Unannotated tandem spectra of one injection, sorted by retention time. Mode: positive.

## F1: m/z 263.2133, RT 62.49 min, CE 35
81.054:5 82.998:5 84.902:100 85.978:38 95.073:6 96.009:6 97.062:14 98.056:8 108.976:7 110.131:5 122.993:10 124.079:10 125.051:8 125.987:8 137.042:11 138.051:12 139.107:5 151.104:10 152.094:11 165.076:8 166.132:8 207.245:20 220.248:11 222.281:12 234.159:22 246.233:28

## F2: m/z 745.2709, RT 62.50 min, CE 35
381.148:6 493.395:5 553.372:7 596.517:5 597.312:15 614.581:28 615.366:100 727.356:7

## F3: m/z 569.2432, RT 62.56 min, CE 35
181.012:9 217.103:5 235.146:6 241.148:6 273.250:13 275.130:12 277.148:7 317.268:13 403.251:29 405.282:20 421.199:37 439.115:5 475.439:20 493.387:4 507.429:5 523.287:5 533.215:5 550.440:18 551.330:100

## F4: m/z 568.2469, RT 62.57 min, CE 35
234.055:4 273.199:9 275.241:9 276.184:6 316.220:4 317.278:6 402.264:16 403.318:10 404.355:6 405.270:15 419.252:8 420.317:20 421.381:8 437.249:7 438.288:7 474.391:9 475.413:7 491.320:15 492.304:9 532.354:5 549.467:22 550.338:100

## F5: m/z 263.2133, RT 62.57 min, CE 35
81.031:5 83.103:6 84.931:100 86.038:27 95.029:12 96.034:7 97.038:19 97.995:9 109.086:8 121.039:5 123.020:13 123.986:7 124.980:17 125.974:7 137.017:21 138.012:16 139.114:11 151.110:17 152.051:10 162.074:4 163.204:4 165.010:12 166.136:10 180.174:7 207.173:45 208.186:83 219.182:8 220.246:13 221.161:6 222.275:15 234.135:28 235.234:22

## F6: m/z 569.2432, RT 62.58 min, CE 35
181.158:6 183.043:4 235.073:5 275.134:10 276.245:6 277.205:16 317.184:5 318.309:5 319.286:9 403.248:7 404.369:15 405.372:17 406.231:10 407.321:15 421.275:8 422.343:21 423.403:30 441.357:11 476.299:8 477.374:14 495.394:4 507.234:5 535.466:5 552.320:56 553.365:100

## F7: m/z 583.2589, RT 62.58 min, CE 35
195.127:8 231.123:6 235.081:6 241.268:4 273.097:7 275.179:8 291.192:6 317.254:11 405.281:19 416.466:5 417.398:34 429.415:16 434.412:5 435.315:39 453.242:4 475.294:18 493.238:6 521.436:5 547.454:5 564.509:20 565.348:100

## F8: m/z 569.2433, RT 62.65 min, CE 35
162.967:4 180.964:8 235.092:5 241.220:4 273.135:11 275.183:13 277.071:8 317.323:12 403.280:29 405.175:25 421.294:32 475.334:17 493.389:6 523.400:4 550.460:21 551.336:100

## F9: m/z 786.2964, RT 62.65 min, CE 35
328.210:12 329.305:15 456.268:7 457.279:8 510.361:5 511.297:5 586.319:8 638.353:8 655.384:13 656.408:100 657.500:25 768.414:7

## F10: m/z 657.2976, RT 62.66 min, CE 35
201.109:23 217.067:7 219.068:24 241.128:7 273.145:21 275.191:25 299.316:6 301.283:6 317.198:11 319.267:6 365.352:15 375.240:5 399.394:5 403.276:45 421.382:42 493.413:4 509.423:9 563.445:5 581.226:11 611.611:5 621.398:6 638.383:19 639.464:100

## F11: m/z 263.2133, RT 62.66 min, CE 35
81.080:4 84.921:100 86.027:31 95.064:9 96.983:13 97.977:8 109.070:7 121.088:4 122.004:6 123.033:12 123.971:7 124.954:14 126.047:6 135.083:4 137.010:18 138.088:13 139.169:9 140.097:5 151.077:14 152.053:16 164.126:5 165.120:8 166.187:6 179.158:4 180.062:4 207.125:41 208.253:77 220.158:14 222.269:9 234.208:21 235.205:11 236.197:64

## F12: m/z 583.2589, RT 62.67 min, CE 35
195.051:8 231.131:5 235.042:5 273.168:6 275.149:5 317.234:9 405.288:18 417.376:32 429.500:11 434.513:4 435.399:32 453.335:4 475.393:13 527.535:5 547.397:6 565.293:100

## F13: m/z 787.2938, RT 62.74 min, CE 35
329.260:21 457.324:10 511.406:10 581.402:6 587.416:8 639.423:9 656.420:22 657.413:100 769.528:5

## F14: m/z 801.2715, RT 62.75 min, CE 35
291.274:9 471.394:5 549.303:5 567.426:5 577.173:26 594.482:5 595.318:20 652.285:10 653.398:49 670.550:35 671.366:100 725.417:12 782.676:5 783.448:10

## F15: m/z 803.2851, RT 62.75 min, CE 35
551.384:4 577.603:7 578.430:16 579.316:27 596.428:13 597.324:12 653.339:7 654.367:46 655.392:100 671.428:20 672.377:83 673.339:85 726.315:12 727.320:10 784.442:11 785.426:15

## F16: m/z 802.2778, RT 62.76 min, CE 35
291.252:7 577.282:21 578.269:6 595.263:16 596.210:4 653.397:44 654.413:17 671.337:100 672.382:29 725.346:9 783.468:11 784.372:4

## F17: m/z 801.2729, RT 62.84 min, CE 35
291.312:8 549.351:6 567.252:5 577.305:26 595.282:16 652.433:8 653.372:43 670.330:22 671.328:100 725.433:11 782.504:5 783.478:12

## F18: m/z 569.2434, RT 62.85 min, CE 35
181.037:9 217.002:4 235.081:5 241.196:4 273.131:9 275.221:11 277.150:6 317.200:10 403.317:23 404.258:5 405.259:16 421.334:25 439.245:6 475.312:15 493.260:5 507.332:4 551.311:100 552.297:16

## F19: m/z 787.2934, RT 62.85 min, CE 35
329.315:13 381.177:5 457.397:9 511.365:8 581.415:9 587.402:6 638.520:4 639.470:14 656.630:36 657.438:100 711.416:4 769.477:7

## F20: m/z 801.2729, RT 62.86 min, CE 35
291.227:7 577.267:20 578.293:6 595.279:15 596.277:4 653.342:38 654.373:16 671.323:100 672.338:26 725.307:10 783.415:12 784.483:4

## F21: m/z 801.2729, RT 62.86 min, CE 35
550.391:4 577.341:4 578.282:18 579.327:18 595.249:4 596.320:11 597.343:11 653.360:7 654.411:45 655.383:100 671.321:14 672.376:77 673.339:75 726.229:9 727.289:10 784.405:16 785.472:16

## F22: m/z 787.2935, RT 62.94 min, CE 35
329.249:11 457.390:5 581.348:8 587.416:4 639.423:17 656.601:21 657.417:100

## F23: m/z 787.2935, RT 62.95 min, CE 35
329.238:9 457.304:5 581.336:8 639.417:17 657.399:100 658.399:16

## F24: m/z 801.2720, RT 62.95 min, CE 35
291.232:8 471.319:4 549.280:5 567.401:5 577.208:28 595.320:17 652.586:13 653.372:45 670.305:23 671.349:100 724.379:5 725.418:12 782.648:8 783.447:16

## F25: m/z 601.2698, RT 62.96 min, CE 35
291.305:4 323.161:10 367.211:12 421.194:5 438.318:4 439.306:12 453.401:13 470.238:14 471.290:100 524.954:5 525.565:9 551.312:15 568.182:15 569.265:17 583.319:11

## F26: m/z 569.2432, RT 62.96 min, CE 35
181.085:8 235.028:6 241.215:4 273.257:9 275.181:10 277.208:7 317.223:12 403.290:26 404.310:6 405.267:17 406.281:4 421.270:31 422.255:6 439.198:7 475.356:14 493.209:5 551.302:100 552.307:24

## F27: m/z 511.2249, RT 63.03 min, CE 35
218.995:20 241.255:10 275.196:19 293.141:8 363.254:9 405.291:25 447.353:6 465.355:8 493.213:100

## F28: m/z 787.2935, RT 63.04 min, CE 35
329.275:10 457.369:4 581.303:8 587.356:4 639.413:18 657.402:100 658.385:18

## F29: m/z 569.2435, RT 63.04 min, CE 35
181.112:8 235.101:5 241.221:4 259.285:4 273.138:10 275.142:12 277.110:7 293.164:5 317.309:12 387.241:5 403.377:26 405.127:20 421.273:37 438.328:5 439.347:8 475.368:14 493.370:7 507.492:5 523.313:4 533.493:5 550.527:19 551.320:100

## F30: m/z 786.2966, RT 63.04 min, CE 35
328.175:6 329.234:9 456.206:4 457.305:5 580.251:8 581.398:4 638.412:18 639.515:4 655.563:18 656.432:100 657.449:21 768.463:5

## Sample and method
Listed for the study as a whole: Petroselinum crispum, blank sample
Acquired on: LTQ-FT (Thermo Fisher Scientific)
Sample: organism: Petroselinum crispum; treatment: cultivation shelf grown, 15N labeled; tissue: root; cultivar: Paramount
Dataset: LC-MS analysis of parsley
